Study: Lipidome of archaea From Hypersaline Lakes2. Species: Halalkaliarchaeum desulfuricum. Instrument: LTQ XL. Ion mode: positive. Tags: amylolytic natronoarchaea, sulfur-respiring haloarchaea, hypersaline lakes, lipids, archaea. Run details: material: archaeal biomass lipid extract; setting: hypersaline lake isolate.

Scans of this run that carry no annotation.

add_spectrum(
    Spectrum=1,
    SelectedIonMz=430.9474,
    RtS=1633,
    peakList=[(362.8438, 100), (295.0043, 27), (226.9346, 22), (412.2931, 7), (364.0097, 7), (413.4193, 4), (383.1726, 3)]
)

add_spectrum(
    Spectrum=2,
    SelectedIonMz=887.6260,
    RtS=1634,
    peakList=[(385.3036, 100), (635.4480, 97), (341.4047, 97), (309.3188, 81), (265.2377, 77), (397.3830, 70), (843.5912, 70), (441.2646, 45), (353.3380, 45), (799.6258, 43), (221.1882, 35), (636.4749, 31), (573.4224, 30), (711.6767, 28), (623.6353, 26), (386.3793, 25), (529.2927, 25), (485.2747, 23), (737.4019, 22), (844.6714, 22), (617.5357, 21), (667.6737, 20)]
)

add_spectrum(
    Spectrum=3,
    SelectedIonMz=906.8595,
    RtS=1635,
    peakList=[(887.6335, 100), (888.6583, 47), (889.6640, 14), (635.4437, 5), (385.2726, 5), (341.3400, 5), (309.2853, 5), (265.2505, 4), (353.2624, 3), (397.2957, 3)]
)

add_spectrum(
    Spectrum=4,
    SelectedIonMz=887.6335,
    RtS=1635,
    peakList=[(635.5599, 100), (385.3228, 82), (341.2026, 66), (265.1536, 54), (309.2626, 51), (353.3129, 49), (397.4224, 49), (799.5501, 47), (843.6716, 44), (221.1878, 33), (485.3195, 26), (529.2216, 26), (441.4381, 21), (800.5663, 18), (844.7043, 18), (547.3863, 17), (605.4938, 14), (623.6158, 14), (573.4025, 14), (667.5971, 13), (755.7221, 13), (386.3680, 13)]
)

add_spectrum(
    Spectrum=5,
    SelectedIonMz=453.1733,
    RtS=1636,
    peakList=[(444.3266, 100), (326.8532, 57), (445.0132, 42), (265.2262, 19), (355.9638, 17), (415.4423, 12), (243.3077, 12), (177.1580, 10), (341.2896, 9), (199.1139, 9), (385.3878, 9), (251.8075, 9), (273.6948, 8), (432.3525, 7), (133.0772, 7), (443.4159, 7), (371.3716, 5), (309.1058, 5), (287.1491, 4), (399.9574, 3), (333.9823, 3)]
)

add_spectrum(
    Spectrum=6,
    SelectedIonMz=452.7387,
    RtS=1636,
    peakList=[(444.5042, 100), (435.2693, 61), (326.9411, 52), (221.2648, 28), (265.3001, 24), (450.4459, 18), (415.3294, 17), (436.4301, 17), (229.7736, 16), (341.3358, 14), (243.1792, 12), (355.7451, 10), (319.3383, 10), (385.3363, 10), (273.8010, 10), (133.0714, 9), (432.3414, 8), (371.3156, 7), (177.1321, 6), (251.7304, 6), (309.3285, 6), (353.1181, 5)]
)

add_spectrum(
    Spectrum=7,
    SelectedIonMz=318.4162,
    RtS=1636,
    peakList=[(221.2367, 100), (177.0438, 53), (133.0741, 29), (296.3349, 21), (265.1178, 19), (89.0596, 18), (274.2352, 8), (177.9257, 6), (265.8051, 5), (102.1005, 5), (195.1796, 4)]
)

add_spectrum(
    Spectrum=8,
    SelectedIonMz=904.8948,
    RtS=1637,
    peakList=[(887.6289, 100), (888.6152, 45), (885.7026, 12), (889.6629, 6), (635.4140, 5), (309.3029, 5), (385.3279, 5), (353.2924, 5), (341.3018, 4), (265.2755, 4), (441.3144, 3), (397.2225, 3)]
)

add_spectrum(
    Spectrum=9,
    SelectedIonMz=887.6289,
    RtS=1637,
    peakList=[(635.4880, 100), (341.3551, 65), (265.2214, 56), (309.3533, 55), (799.6936, 54), (843.7495, 52), (353.3757, 50), (441.3176, 50), (221.1122, 45), (397.2451, 36), (636.5222, 29), (485.4440, 27), (384.8444, 26), (529.3854, 24), (800.7728, 23), (573.2278, 18), (667.4295, 15), (755.5975, 14), (649.3911, 13), (383.3507, 13), (711.4346, 13), (781.4456, 13)]
)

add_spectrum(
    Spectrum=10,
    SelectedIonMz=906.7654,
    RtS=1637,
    peakList=[(887.6758, 100), (888.6608, 39), (889.6317, 12), (385.2589, 5), (309.2856, 4), (341.3466, 4), (635.4324, 4), (265.2754, 3), (353.2610, 3)]
)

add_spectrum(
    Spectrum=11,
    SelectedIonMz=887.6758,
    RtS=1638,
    peakList=[(341.2831, 100), (635.5283, 81), (843.5769, 80), (385.2726, 74), (309.2477, 65), (799.5596, 56), (397.3022, 54), (265.2195, 51), (353.2599, 45), (441.1456, 39), (221.1889, 37), (485.4079, 29), (529.4244, 24), (755.6564, 24), (667.6215, 24), (636.3643, 22), (617.4849, 21), (386.3410, 19), (844.6307, 19), (649.5790, 18), (573.4417, 18), (623.6004, 18)]
)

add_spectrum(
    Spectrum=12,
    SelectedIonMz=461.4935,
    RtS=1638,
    peakList=[(453.1061, 100), (380.3061, 16), (452.0981, 12), (453.9534, 7), (381.4051, 4)]
)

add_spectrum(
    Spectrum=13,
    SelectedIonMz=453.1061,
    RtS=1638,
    peakList=[(318.3462, 100), (326.8819, 23), (221.2078, 17), (265.1758, 9), (355.9835, 6), (319.3884, 5), (341.3438, 5), (415.3886, 5), (385.2881, 5), (199.1045, 4), (177.2262, 4), (443.4719, 4), (309.2939, 4), (432.2688, 3)]
)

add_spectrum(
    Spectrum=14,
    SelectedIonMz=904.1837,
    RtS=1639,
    peakList=[(887.6265, 100), (888.6443, 45), (885.7048, 20), (886.8162, 14), (385.3568, 7), (341.4030, 6), (309.3608, 6), (635.4214, 6), (265.2294, 5), (397.3605, 5), (441.3321, 4), (353.2356, 4)]
)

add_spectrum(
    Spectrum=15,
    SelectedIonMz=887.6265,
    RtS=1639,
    peakList=[(635.4710, 100), (385.2905, 82), (341.4076, 79), (309.2512, 77), (799.6440, 69), (843.6992, 56), (265.2546, 55), (353.3447, 52), (485.4091, 46), (397.3672, 43), (441.2650, 43), (623.5275, 32), (221.1148, 32), (535.6546, 32), (636.5917, 25), (797.6603, 22), (311.2377, 22), (573.3936, 22), (529.2755, 19), (667.4628, 19), (605.5267, 19), (800.7485, 18)]
)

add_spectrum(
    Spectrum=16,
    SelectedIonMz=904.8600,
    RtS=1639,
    peakList=[(887.6923, 100), (888.6177, 51), (885.6998, 25), (886.9246, 20), (385.2966, 7), (889.7410, 7), (309.2962, 6), (635.4489, 6), (341.3183, 6), (353.1682, 5), (397.2264, 4), (265.3313, 4), (843.6382, 3), (441.4148, 3)]
)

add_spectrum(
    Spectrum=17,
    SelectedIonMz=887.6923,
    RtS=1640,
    peakList=[(635.4843, 100), (385.2526, 80), (341.2770, 64), (799.7208, 52), (397.3592, 50), (843.7991, 49), (353.4302, 40), (309.2292, 40), (265.2661, 35), (529.2064, 26), (636.5071, 24), (485.3553, 24), (841.6315, 23), (441.3450, 22), (797.7288, 21), (383.2904, 21), (573.3201, 21), (221.1461, 21), (844.7537, 19), (800.7032, 15), (755.5125, 14), (667.4736, 14)]
)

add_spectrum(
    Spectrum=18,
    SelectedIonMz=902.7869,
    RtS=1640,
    peakList=[(887.6553, 100), (885.6762, 52), (886.8611, 34), (635.3976, 8), (265.2717, 7), (353.2624, 6), (309.2707, 5), (397.3076, 5), (221.1826, 4), (341.3719, 4), (843.6821, 4), (385.2763, 4), (441.3893, 3)]
)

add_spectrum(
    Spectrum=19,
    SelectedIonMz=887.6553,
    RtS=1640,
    peakList=[(635.5004, 100), (397.3298, 68), (353.3438, 61), (441.2755, 59), (265.2412, 57), (309.2459, 54), (799.6852, 48), (797.6583, 44), (843.6680, 38), (485.3416, 37), (221.1234, 35), (383.3223, 35), (529.3085, 32), (339.2960, 31), (841.6133, 30), (384.6569, 24), (573.2444, 20), (623.6446, 19), (779.4039, 18), (799.0187, 18), (755.6536, 16), (636.4653, 16)]
)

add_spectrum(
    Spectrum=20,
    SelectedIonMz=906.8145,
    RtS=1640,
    peakList=[(887.7084, 100), (888.7263, 47), (889.7007, 14), (385.3558, 5), (341.3120, 5), (309.2858, 4), (353.3920, 4), (265.1544, 4), (635.4490, 4), (397.3032, 3)]
)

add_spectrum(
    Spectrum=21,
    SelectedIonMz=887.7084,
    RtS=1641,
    peakList=[(385.2768, 100), (635.4037, 59), (843.5920, 59), (341.2902, 52), (799.6158, 50), (265.2845, 43), (309.2842, 43), (397.3505, 43), (441.2624, 37), (221.1903, 33), (353.1426, 31), (485.4435, 24), (844.6076, 23), (529.3689, 22), (667.6669, 19), (623.6415, 16), (781.4632, 14), (561.5493, 13), (386.2869, 13), (711.6467, 13), (636.4399, 12), (547.3622, 12)]
)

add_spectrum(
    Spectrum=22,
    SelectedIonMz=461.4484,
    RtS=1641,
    peakList=[(453.0873, 100), (452.0944, 30), (380.3015, 13), (454.0124, 7), (381.4254, 4), (443.2398, 3)]
)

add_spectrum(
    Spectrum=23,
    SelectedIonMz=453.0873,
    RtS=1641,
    peakList=[(318.1793, 100), (444.5414, 59), (326.9061, 39), (318.8928, 36), (221.2768, 21), (265.1298, 13), (443.4778, 11), (273.7943, 9), (243.2882, 8), (415.3785, 6), (177.1785, 6), (199.1754, 5), (251.7748, 5), (355.9191, 5), (385.4171, 5), (341.3705, 5), (309.1854, 4), (265.8594, 3), (432.4447, 3)]
)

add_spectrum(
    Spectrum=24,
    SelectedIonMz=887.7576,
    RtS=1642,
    peakList=[(635.4249, 100), (265.1565, 55), (309.2901, 54), (397.2694, 54), (353.2598, 50), (441.2382, 47), (385.4005, 43), (843.6747, 41), (341.3010, 34), (339.3325, 29), (485.3892, 28), (841.5881, 27), (383.4259, 26), (869.4255, 25), (221.2483, 24), (799.7598, 24), (529.3245, 22), (797.5865, 19), (267.3330, 19), (384.7410, 18), (799.1480, 16), (842.7523, 16)]
)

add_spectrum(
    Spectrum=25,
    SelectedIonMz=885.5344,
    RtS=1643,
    peakList=[(635.5502, 100), (797.7003, 68), (353.2863, 61), (397.2959, 58), (309.3242, 54), (339.3266, 53), (841.5881, 52), (265.2123, 40), (709.6243, 33), (277.1967, 30), (221.1943, 29), (381.3875, 28), (559.2904, 28), (753.4857, 28), (842.7247, 28), (665.4902, 27), (691.5618, 26), (867.0037, 24), (636.5143, 23), (798.6985, 22), (603.5032, 22), (427.4391, 22)]
)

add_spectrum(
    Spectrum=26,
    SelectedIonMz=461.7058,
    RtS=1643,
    peakList=[(452.9096, 100), (452.1524, 86), (380.3024, 19), (443.0166, 8), (425.0708, 6), (381.2743, 5), (454.5437, 3)]
)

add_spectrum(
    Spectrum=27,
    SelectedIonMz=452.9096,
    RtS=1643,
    peakList=[(318.3955, 100), (444.4709, 32), (326.8979, 28), (229.8376, 14), (265.3038, 11), (273.7994, 9), (443.3548, 8), (415.2897, 6), (199.1936, 5), (177.2097, 5), (319.3185, 5), (341.2965, 4), (355.7893, 4), (133.1109, 4), (385.2461, 3), (309.1465, 3)]
)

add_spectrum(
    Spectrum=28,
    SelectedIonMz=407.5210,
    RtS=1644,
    peakList=[(360.4059, 100), (361.4314, 27)]
)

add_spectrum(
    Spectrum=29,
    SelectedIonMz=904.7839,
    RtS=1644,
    peakList=[(887.7068, 100), (885.6133, 100), (886.6523, 49), (888.6936, 41), (635.4911, 11), (265.1904, 7), (309.1520, 7), (397.3335, 7), (353.2701, 6), (339.4016, 5), (385.4395, 5), (221.1809, 4), (485.3331, 4), (441.4065, 3), (383.4019, 3)]
)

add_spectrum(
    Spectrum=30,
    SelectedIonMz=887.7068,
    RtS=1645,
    peakList=[(635.4052, 100), (309.1888, 59), (353.2999, 46), (265.1869, 41), (797.5245, 40), (383.3164, 40), (397.3231, 38), (841.5950, 37), (385.2755, 33), (485.4072, 33), (529.3952, 33), (221.1975, 29), (843.6677, 28), (441.3277, 27), (339.3668, 26), (341.3162, 23), (573.4401, 21), (799.5413, 20), (691.5238, 19), (547.4665, 16), (636.5316, 15), (844.6897, 15)]
)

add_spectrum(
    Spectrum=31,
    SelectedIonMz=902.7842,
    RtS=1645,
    peakList=[(885.6297, 100), (886.7234, 44), (887.7067, 23), (635.4885, 5), (309.2896, 5), (353.2699, 4), (265.2287, 4), (383.3544, 4), (397.3194, 4), (339.3374, 4), (221.1810, 3)]
)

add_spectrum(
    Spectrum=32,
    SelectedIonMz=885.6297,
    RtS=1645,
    peakList=[(635.5118, 100), (383.2719, 90), (485.3721, 68), (353.3857, 66), (309.3355, 65), (797.6781, 62), (841.7195, 62), (265.2007, 56), (441.4454, 54), (529.2826, 42), (221.1134, 36), (798.6884, 36), (397.6736, 35), (753.5892, 35), (603.3417, 31), (842.7435, 27), (547.4576, 27), (381.3061, 26), (337.2081, 25), (617.5128, 20), (691.1197, 19), (867.5437, 19)]
)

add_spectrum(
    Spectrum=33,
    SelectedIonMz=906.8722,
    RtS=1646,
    peakList=[(887.7095, 100), (888.6472, 39), (889.6299, 13), (385.3416, 5), (635.3872, 4), (309.2946, 4), (353.3602, 3), (341.4131, 3), (770.9842, 3)]
)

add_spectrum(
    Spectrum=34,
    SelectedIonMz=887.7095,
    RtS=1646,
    peakList=[(385.3785, 100), (635.4576, 90), (309.3028, 82), (843.5515, 75), (353.3527, 70), (397.2898, 70), (265.2240, 57), (341.3807, 51), (799.7164, 49), (221.1692, 40), (441.3905, 39), (485.1998, 29), (844.7130, 24), (636.5963, 24), (573.5161, 21), (755.7228, 19), (354.2943, 18), (800.6257, 17), (529.4183, 16), (623.5763, 16), (386.4725, 15), (429.2048, 15)]
)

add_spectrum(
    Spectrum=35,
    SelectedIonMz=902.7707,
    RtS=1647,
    peakList=[(885.5513, 100), (886.6594, 48), (887.7636, 26), (635.4612, 6), (397.2554, 4), (353.1801, 4), (309.2653, 4), (265.1940, 4), (339.2547, 4), (383.3043, 4), (441.4568, 4)]
)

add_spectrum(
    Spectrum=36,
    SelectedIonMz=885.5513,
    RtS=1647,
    peakList=[(635.4662, 100), (797.6485, 79), (339.3061, 73), (383.2822, 71), (353.3650, 66), (309.3604, 48), (841.7364, 46), (441.2806, 44), (221.2631, 42), (397.1608, 39), (603.5718, 34), (265.2375, 33), (665.6589, 31), (529.4337, 24), (559.5842, 24), (753.6155, 24), (842.7151, 23), (295.3302, 21), (547.3794, 20), (798.7885, 20), (485.3204, 20), (779.4114, 19)]
)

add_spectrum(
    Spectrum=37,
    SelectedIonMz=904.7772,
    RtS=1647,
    peakList=[(885.6975, 100), (887.6682, 47), (886.6858, 40), (888.6560, 20), (635.4960, 7), (353.3637, 5), (309.3147, 5), (441.2848, 4), (265.2571, 4), (383.3273, 4), (385.2555, 4), (339.3659, 3)]
)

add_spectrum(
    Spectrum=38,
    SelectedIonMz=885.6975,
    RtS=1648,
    peakList=[(635.4557, 100), (339.3860, 69), (383.4059, 59), (265.2123, 58), (841.6044, 57), (797.6042, 55), (397.3964, 48), (353.3170, 44), (309.2750, 33), (441.5226, 32), (636.4062, 31), (221.2203, 31), (621.6479, 22), (529.3006, 22), (485.3872, 21), (311.2283, 21), (753.6402, 17), (842.7311, 16), (691.4927, 15), (780.5779, 12), (617.4254, 12), (735.2109, 12)]
)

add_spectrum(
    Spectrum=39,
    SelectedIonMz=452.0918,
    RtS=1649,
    peakList=[(326.9449, 100), (221.2816, 62), (229.8589, 51), (443.5208, 38), (265.2923, 31), (273.7795, 28), (444.3791, 24), (177.1961, 15), (243.1787, 13), (199.2294, 13), (319.3227, 10), (133.1092, 10), (309.1230, 10), (415.3607, 8), (353.3698, 6), (432.4885, 6), (341.2740, 5), (355.7072, 5), (243.8580, 4), (339.2430, 4), (399.8271, 4), (385.2740, 4)]
)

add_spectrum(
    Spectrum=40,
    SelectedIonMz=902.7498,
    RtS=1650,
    peakList=[(885.6048, 100), (886.6494, 45), (887.7554, 12), (635.5719, 5), (383.2810, 5), (265.1458, 5), (309.2425, 5), (221.1764, 3), (353.2902, 3), (397.4477, 3), (797.5560, 3)]
)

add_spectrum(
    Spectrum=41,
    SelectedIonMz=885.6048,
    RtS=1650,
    peakList=[(635.5373, 100), (841.5696, 82), (339.2165, 62), (383.3159, 58), (797.6550, 53), (397.3712, 50), (353.2605, 48), (265.1432, 47), (529.2699, 44), (221.1395, 40), (485.2520, 35), (441.3478, 34), (709.5969, 28), (636.6336, 27), (621.5452, 23), (559.4881, 23), (547.3809, 21), (591.5478, 19), (355.3075, 18), (665.6490, 16), (867.4592, 15), (603.6937, 15)]
)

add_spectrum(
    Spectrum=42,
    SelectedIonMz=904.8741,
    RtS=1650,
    peakList=[(885.6962, 100), (886.7122, 49), (887.6603, 34), (888.6572, 11), (635.4329, 5), (309.1929, 5), (353.2915, 5), (265.2310, 4), (383.4359, 4), (339.2162, 4), (397.2693, 4), (441.3309, 4), (841.7311, 4)]
)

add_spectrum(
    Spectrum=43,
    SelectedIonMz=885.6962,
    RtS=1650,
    peakList=[(635.4348, 100), (797.6099, 82), (397.4372, 63), (309.2838, 63), (339.3640, 58), (383.2247, 57), (841.6061, 56), (265.1040, 54), (353.3623, 49), (485.2966, 36), (221.1686, 32), (529.2420, 27), (441.3985, 25), (842.7780, 23), (636.6227, 22), (559.4805, 22), (867.8259, 18), (798.6216, 17), (779.4721, 17), (311.2554, 17), (533.7120, 16), (753.5862, 15)]
)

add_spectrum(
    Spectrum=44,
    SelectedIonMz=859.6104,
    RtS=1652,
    peakList=[(357.2825, 100), (635.4760, 79), (815.6650, 67), (309.1470, 67), (313.3393, 56), (771.6754, 55), (353.4156, 36), (397.3446, 36), (485.3601, 32), (221.1891, 32), (727.5488, 31), (265.1949, 27), (441.4352, 22), (636.6103, 16), (841.2300, 15), (595.4661, 15), (489.3777, 14), (529.2620, 14), (177.1698, 14), (573.3969, 14), (551.4440, 13), (816.7676, 13)]
)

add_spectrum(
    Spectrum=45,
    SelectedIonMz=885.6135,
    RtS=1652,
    peakList=[(635.4490, 100), (339.3800, 85), (353.3403, 84), (265.1165, 79), (309.1838, 77), (841.6601, 76), (383.3692, 61), (797.6967, 60), (485.3257, 45), (221.2214, 42), (753.6603, 39), (397.3535, 30), (529.4388, 28), (441.3187, 24), (621.5183, 24), (559.8395, 22), (577.5825, 22), (573.6144, 21), (384.3097, 21), (798.6483, 19), (779.4573, 19), (533.5679, 19)]
)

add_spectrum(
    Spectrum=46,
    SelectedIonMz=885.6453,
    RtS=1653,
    peakList=[(635.4026, 100), (383.2208, 95), (841.6074, 85), (339.3113, 83), (353.3437, 72), (397.3085, 60), (309.3097, 59), (265.2707, 58), (797.6411, 54), (221.1584, 50), (559.3054, 43), (485.2927, 35), (441.3300, 34), (842.6548, 31), (529.2726, 31), (515.3530, 26), (177.1405, 21), (753.5567, 21), (621.6047, 19), (381.3546, 17), (665.6074, 17), (709.6620, 16)]
)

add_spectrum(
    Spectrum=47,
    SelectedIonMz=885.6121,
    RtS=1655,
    peakList=[(635.5728, 100), (339.3600, 74), (841.6600, 63), (309.2687, 56), (353.1696, 46), (797.5521, 41), (397.3883, 38), (265.1719, 37), (383.4561, 34), (485.4493, 29), (529.4797, 25), (842.7391, 25), (221.2060, 21), (441.3066, 20), (753.5035, 18), (665.5874, 17), (617.4498, 17), (577.6253, 17), (311.3530, 16), (709.7845, 16), (547.4659, 16), (647.4847, 15)]
)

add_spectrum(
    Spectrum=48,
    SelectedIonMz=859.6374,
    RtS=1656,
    peakList=[(357.2404, 100), (635.4897, 85), (771.6603, 59), (265.1523, 59), (309.2186, 48), (397.3890, 46), (815.5272, 40), (353.2429, 38), (221.1266, 35), (551.5452, 28), (727.6439, 26), (177.1175, 26), (816.7389, 25), (441.3981, 21), (485.2394, 19), (358.3621, 18), (595.5478, 17), (639.5479, 16), (841.4999, 14), (753.3358, 14), (621.4373, 13), (683.5662, 12)]
)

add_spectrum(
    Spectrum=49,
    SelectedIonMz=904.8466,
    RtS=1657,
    peakList=[(885.6144, 100), (886.6365, 48), (887.6323, 24), (888.6473, 7), (635.4005, 5), (265.2475, 4), (383.2393, 4), (353.2318, 4), (339.3555, 3), (309.2247, 3), (397.3361, 3), (441.3099, 3), (841.6153, 3)]
)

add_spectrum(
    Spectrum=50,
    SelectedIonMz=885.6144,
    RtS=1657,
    peakList=[(635.4222, 100), (339.3550, 82), (383.3730, 73), (841.6385, 72), (797.6313, 65), (397.4357, 50), (353.3496, 48), (309.1659, 45), (265.1702, 45), (842.6913, 35), (441.3548, 35), (221.2217, 34), (529.3045, 29), (636.6050, 28), (665.4496, 26), (485.3245, 23), (867.4975, 22), (779.4334, 20), (753.6691, 20), (267.2956, 19), (471.2673, 18), (621.4670, 18)]
)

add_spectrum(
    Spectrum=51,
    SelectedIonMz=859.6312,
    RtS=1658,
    peakList=[(357.4113, 100), (635.5084, 78), (313.3878, 71), (309.2552, 58), (353.2582, 54), (441.2880, 52), (815.7116, 49), (265.1845, 47), (397.3378, 36), (771.6037, 36), (221.2050, 30), (529.3725, 25), (727.6038, 23), (358.2795, 23), (753.6057, 22), (639.6060, 22), (683.5772, 19), (551.5743, 17), (269.3062, 17), (816.6794, 16), (485.4124, 16), (507.5181, 16)]
)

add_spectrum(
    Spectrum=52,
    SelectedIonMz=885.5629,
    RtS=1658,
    peakList=[(635.5652, 100), (797.5334, 75), (339.3110, 62), (841.5678, 55), (383.3087, 50), (221.1599, 48), (353.2570, 46), (265.2142, 46), (397.3076, 46), (309.2939, 38), (441.3881, 32), (529.4213, 30), (485.3685, 23), (337.3005, 22), (267.2934, 21), (665.4046, 20), (753.5201, 20), (798.7057, 19), (573.2128, 18), (547.4319, 18), (311.3345, 18), (779.4899, 18)]
)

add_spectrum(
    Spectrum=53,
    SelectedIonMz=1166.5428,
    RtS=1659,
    peakList=[(988.0341, 100), (985.9339, 87), (987.1714, 53), (1149.7837, 8), (425.3798, 8), (903.8404, 8), (1147.9753, 8), (767.8953, 8), (699.5193, 7), (1165.0146, 7), (1164.0981, 7), (1146.8654, 7), (383.4366, 6), (889.9861, 6), (1148.9434, 6), (657.6928, 5), (669.7298, 5), (631.8277, 5), (681.9212, 5), (793.4034, 5), (697.6096, 5), (613.7946, 5)]
)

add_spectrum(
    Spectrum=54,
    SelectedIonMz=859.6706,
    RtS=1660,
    peakList=[(357.2950, 100), (635.4765, 75), (313.2827, 68), (309.2013, 63), (815.7143, 59), (771.5620, 57), (265.2492, 51), (353.2229, 51), (485.3444, 42), (397.3751, 36), (441.4091, 36), (772.6199, 34), (727.7283, 32), (595.6265, 30), (221.2627, 30), (636.5236, 25), (683.5994, 22), (639.6252, 22), (753.3595, 16), (621.5330, 16), (551.6157, 15), (573.5153, 14)]
)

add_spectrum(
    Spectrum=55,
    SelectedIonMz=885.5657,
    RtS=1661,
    peakList=[(635.4595, 100), (339.3497, 92), (383.2517, 75), (841.6650, 64), (797.6449, 60), (397.3510, 47), (353.2802, 41), (485.4604, 37), (221.1899, 35), (265.2769, 33), (309.2897, 30), (798.7187, 25), (441.3574, 25), (529.3655, 25), (753.6158, 24), (691.3635, 23), (425.4928, 23), (842.8005, 19), (547.3403, 18), (311.2120, 17), (603.4509, 17), (665.6514, 16)]
)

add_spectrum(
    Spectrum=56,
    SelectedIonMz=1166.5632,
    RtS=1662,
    peakList=[(985.8863, 100), (987.9366, 80), (986.9014, 47), (1149.9462, 10), (1164.0435, 9), (1148.8447, 9), (1147.8630, 9), (725.7173, 7), (519.4684, 7), (453.5007, 6), (903.9327, 6), (561.5696, 6), (793.7519, 6), (861.8724, 5), (521.4111, 5), (697.7495, 5), (615.7061, 5), (657.6541, 5), (425.4743, 5), (669.8135, 5), (493.5215, 5), (589.6699, 5)]
)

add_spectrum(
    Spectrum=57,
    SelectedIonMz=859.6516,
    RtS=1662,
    peakList=[(357.3205, 100), (313.3315, 98), (635.5618, 84), (353.2692, 78), (309.3265, 58), (771.5703, 55), (265.1902, 55), (815.6387, 52), (397.3181, 48), (441.4396, 37), (485.4127, 34), (221.2097, 32), (683.5441, 25), (547.4087, 22), (529.4053, 22), (636.4827, 20), (816.5848, 18), (355.3174, 18), (358.2868, 17), (595.6894, 16), (401.2623, 15), (727.6653, 15)]
)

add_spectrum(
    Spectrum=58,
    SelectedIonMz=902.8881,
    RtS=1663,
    peakList=[(885.6495, 100), (886.6689, 44), (887.6990, 11), (635.5123, 6), (353.2838, 6), (883.6667, 5), (900.7146, 5), (383.2440, 4), (309.2552, 4), (397.2383, 4), (339.2029, 4), (265.1912, 4), (841.5709, 3)]
)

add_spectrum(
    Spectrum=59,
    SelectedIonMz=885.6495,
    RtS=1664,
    peakList=[(635.4886, 100), (841.6562, 82), (797.7621, 63), (309.2454, 58), (397.1777, 58), (265.2923, 57), (339.3925, 56), (353.2277, 52), (383.4528, 48), (441.3415, 47), (842.8619, 43), (221.2089, 34), (529.1385, 27), (753.6152, 26), (485.4510, 24), (867.1918, 21), (779.4615, 20), (647.5134, 20), (636.6212, 20), (573.4002, 18), (384.2421, 18), (603.7716, 18)]
)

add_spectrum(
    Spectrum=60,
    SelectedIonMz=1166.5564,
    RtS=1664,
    peakList=[(985.8748, 100), (986.9592, 50), (988.0735, 42), (1147.8704, 8), (1149.0020, 7), (725.7266, 6), (1164.9346, 6), (889.8696, 5), (1150.0531, 5), (793.8918, 5), (1163.8340, 5), (657.5903, 5), (903.9311, 5), (613.7507, 5), (493.4391, 5), (765.8297, 5), (699.6053, 4), (1075.9590, 4), (655.6980, 4), (681.7815, 4), (887.8454, 4), (1146.9778, 4)]
)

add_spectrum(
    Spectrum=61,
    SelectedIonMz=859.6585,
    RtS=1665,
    peakList=[(635.4009, 100), (357.2145, 70), (313.2512, 66), (815.6165, 65), (309.3674, 61), (353.3887, 45), (771.6851, 44), (397.3749, 34), (221.0880, 33), (265.2970, 32), (441.2326, 30), (573.5427, 23), (595.5536, 20), (816.6551, 18), (507.6061, 15), (577.3874, 14), (636.4045, 14), (177.1681, 14), (358.3685, 13), (727.6678, 13), (709.4621, 12), (841.3991, 12)]
)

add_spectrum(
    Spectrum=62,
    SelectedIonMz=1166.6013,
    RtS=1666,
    peakList=[(985.8250, 100), (986.9747, 61), (988.0122, 47), (1147.8127, 11), (1148.9944, 8), (1163.8237, 7), (903.9790, 7), (449.5225, 6), (1149.9404, 5), (835.7429, 5), (613.7305, 5), (561.5904, 5), (425.3831, 5), (889.8777, 5), (655.7595, 4), (887.9700, 4), (767.7597, 4), (849.6927, 4), (699.6669, 4), (681.8165, 4), (589.6732, 4), (1075.9373, 4)]
)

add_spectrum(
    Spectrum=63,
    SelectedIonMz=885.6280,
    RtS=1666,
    peakList=[(635.5436, 100), (339.3132, 53), (797.7964, 52), (841.6933, 51), (383.3966, 48), (353.3519, 48), (309.2949, 44), (441.4407, 42), (397.3054, 38), (265.2601, 32), (221.2197, 31), (621.5653, 24), (529.2292, 24), (485.4003, 23), (798.7318, 20), (577.6860, 19), (753.7698, 19), (267.2379, 18), (573.4769, 18), (547.3918, 16), (337.2911, 16), (425.3885, 15)]
)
